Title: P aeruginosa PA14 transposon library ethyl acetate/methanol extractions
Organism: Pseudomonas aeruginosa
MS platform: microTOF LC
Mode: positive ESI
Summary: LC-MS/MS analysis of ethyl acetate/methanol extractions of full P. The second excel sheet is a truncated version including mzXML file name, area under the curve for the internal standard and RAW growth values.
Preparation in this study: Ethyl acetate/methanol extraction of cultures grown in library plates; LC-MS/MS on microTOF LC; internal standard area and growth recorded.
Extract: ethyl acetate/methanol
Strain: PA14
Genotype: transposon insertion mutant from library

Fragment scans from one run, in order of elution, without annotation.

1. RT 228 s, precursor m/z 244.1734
146.059 / 5;
159.069 / 62;
160.074 / 12;
172.078 / 15;
173.081 / 7;
175.065 / 5;
184.077 / 13;
185.084 / 9;
242.153 / 17;
244.171 / 100

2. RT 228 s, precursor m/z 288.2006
159.069 / 41;
160.076 / 12;
172.076 / 14;
184.079 / 14;
198.095 / 12;
199.100 / 11;
270.187 / 100;
271.189 / 23;
286.184 / 32;
288.197 / 9

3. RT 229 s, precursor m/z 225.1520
123.082 / 9;
155.069 / 14;
166.127 / 10;
168.072 / 9;
177.089 / 20;
179.065 / 14;
180.061 / 11;
209.122 / 16;
210.124 / 32;
225.149 / 100

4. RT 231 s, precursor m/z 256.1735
158.063 / 33;
159.070 / 83;
162.053 / 45;
172.074 / 28;
175.066 / 35;
183.068 / 35;
184.078 / 83;
185.080 / 38;
186.058 / 30;
198.094 / 100

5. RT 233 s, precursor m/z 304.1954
130.070 / 10;
159.075 / 11;
174.053 / 10;
175.062 / 14;
198.089 / 17;
214.090 / 9;
284.196 / 10;
286.184 / 100;
287.189 / 11;
302.180 / 9

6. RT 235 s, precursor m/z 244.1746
130.069 / 1;
145.054 / 1;
158.061 / 2;
159.069 / 38;
160.072 / 6;
172.077 / 15;
173.082 / 2;
185.083 / 1;
244.172 / 100

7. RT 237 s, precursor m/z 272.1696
146.059 / 36;
159.068 / 72;
160.072 / 52;
172.078 / 60;
175.064 / 84;
184.073 / 43;
186.102 / 33;
188.065 / 29;
270.190 / 100;
272.169 / 41

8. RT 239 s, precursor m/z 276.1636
120.046 / 12;
146.113 / 10;
159.070 / 36;
175.065 / 100;
176.072 / 20;
186.083 / 9;
188.074 / 25;
202.088 / 14;
274.181 / 88;
276.162 / 60

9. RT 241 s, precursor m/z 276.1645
159.067 / 15;
162.053 / 11;
174.053 / 11;
175.064 / 100;
176.067 / 10;
186.093 / 8;
188.069 / 27;
202.088 / 17;
274.181 / 67;
276.161 / 37

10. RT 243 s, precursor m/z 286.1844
158.061 / 11;
162.054 / 10;
172.076 / 15;
175.059 / 15;
176.069 / 13;
184.076 / 27;
198.090 / 38;
200.071 / 12;
210.092 / 11;
286.184 / 100

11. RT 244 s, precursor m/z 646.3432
260.164 / 100;
261.172 / 14;
262.169 / 13;
282.122 / 7;
288.020 / 7;
315.100 / 7;
339.232 / 9;
353.232 / 7;
409.154 / 21;
410.169 / 10

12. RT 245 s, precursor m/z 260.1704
146.060 / 6;
147.068 / 8;
159.069 / 2;
175.065 / 35;
176.068 / 6;
186.057 / 4;
188.072 / 10;
189.078 / 3;
258.174 / 1;
260.167 / 100

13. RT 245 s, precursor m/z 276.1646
146.061 / 16;
159.067 / 26;
172.074 / 19;
174.058 / 18;
175.065 / 100;
176.062 / 21;
186.093 / 12;
188.071 / 22;
202.089 / 23;
274.181 / 83

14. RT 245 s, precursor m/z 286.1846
159.067 / 22;
175.066 / 15;
183.071 / 10;
184.073 / 39;
198.095 / 39;
200.071 / 11;
201.078 / 12;
226.126 / 10;
270.184 / 10;
286.181 / 100

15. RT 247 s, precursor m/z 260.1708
146.061 / 5;
147.068 / 7;
159.067 / 2;
175.065 / 35;
176.068 / 5;
186.056 / 3;
188.072 / 10;
189.077 / 3;
258.178 / 2;
260.168 / 100

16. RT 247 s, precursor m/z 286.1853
146.057 / 13;
159.068 / 33;
162.057 / 13;
172.073 / 20;
175.065 / 16;
183.069 / 19;
184.077 / 55;
185.081 / 15;
198.092 / 70;
286.183 / 100

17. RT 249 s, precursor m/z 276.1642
146.061 / 13;
162.054 / 9;
172.078 / 10;
175.063 / 100;
176.067 / 9;
188.071 / 13;
189.076 / 14;
202.090 / 8;
274.179 / 71;
276.162 / 23

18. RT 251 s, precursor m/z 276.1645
147.067 / 5;
159.068 / 14;
172.080 / 6;
175.064 / 76;
176.069 / 13;
188.070 / 14;
202.086 / 7;
273.207 / 5;
274.182 / 100;
276.167 / 24

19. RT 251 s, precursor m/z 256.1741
146.060 / 14;
147.066 / 7;
159.069 / 42;
172.076 / 26;
175.063 / 39;
184.075 / 75;
185.086 / 27;
186.059 / 83;
188.072 / 11;
256.171 / 100

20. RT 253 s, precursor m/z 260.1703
146.061 / 7;
147.068 / 10;
159.068 / 5;
172.078 / 3;
175.065 / 35;
176.068 / 4;
186.057 / 4;
188.071 / 10;
258.184 / 12;
260.167 / 100

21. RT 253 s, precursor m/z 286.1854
158.059 / 9;
159.068 / 22;
172.075 / 13;
183.069 / 11;
184.075 / 26;
185.082 / 11;
198.092 / 44;
201.078 / 9;
284.202 / 9;
286.182 / 100

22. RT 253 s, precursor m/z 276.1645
146.060 / 17;
147.069 / 11;
159.068 / 13;
175.064 / 100;
176.066 / 19;
188.071 / 20;
189.076 / 9;
202.088 / 17;
274.181 / 77;
276.161 / 36

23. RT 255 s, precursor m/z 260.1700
146.060 / 7;
147.069 / 7;
175.065 / 37;
176.068 / 5;
186.056 / 13;
187.058 / 3;
188.071 / 12;
189.076 / 5;
258.156 / 7;
260.167 / 100

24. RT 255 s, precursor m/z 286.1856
158.059 / 12;
159.068 / 24;
162.056 / 12;
172.076 / 15;
183.069 / 12;
184.076 / 31;
198.093 / 37;
199.096 / 10;
212.105 / 11;
286.182 / 100

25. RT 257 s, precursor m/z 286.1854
158.060 / 11;
159.068 / 38;
162.056 / 10;
172.076 / 21;
184.076 / 26;
198.092 / 47;
199.098 / 11;
212.109 / 12;
284.201 / 15;
286.182 / 100

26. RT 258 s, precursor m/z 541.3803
213.906 / 2;
270.187 / 100;
271.192 / 18;
272.200 / 73;
273.205 / 11;
284.206 / 3;
286.183 / 8;
288.193 / 2

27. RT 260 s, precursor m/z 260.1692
146.061 / 14;
147.066 / 6;
175.064 / 37;
176.067 / 5;
186.055 / 28;
187.060 / 7;
188.071 / 12;
189.079 / 3;
258.151 / 22;
260.165 / 100

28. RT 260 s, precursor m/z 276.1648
146.061 / 8;
147.070 / 11;
159.067 / 6;
174.083 / 7;
175.064 / 58;
176.068 / 7;
188.071 / 12;
273.204 / 25;
274.185 / 100;
276.168 / 11

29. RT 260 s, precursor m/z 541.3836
268.160 / 2;
270.187 / 100;
271.193 / 16;
272.202 / 78;
273.203 / 11;
274.211 / 2;
284.203 / 3;
288.193 / 2

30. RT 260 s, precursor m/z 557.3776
163.052 / 6;
184.072 / 7;
270.186 / 100;
271.186 / 21;
272.202 / 74;
273.205 / 27;
286.182 / 89;
287.185 / 21;
288.198 / 45;
289.200 / 12
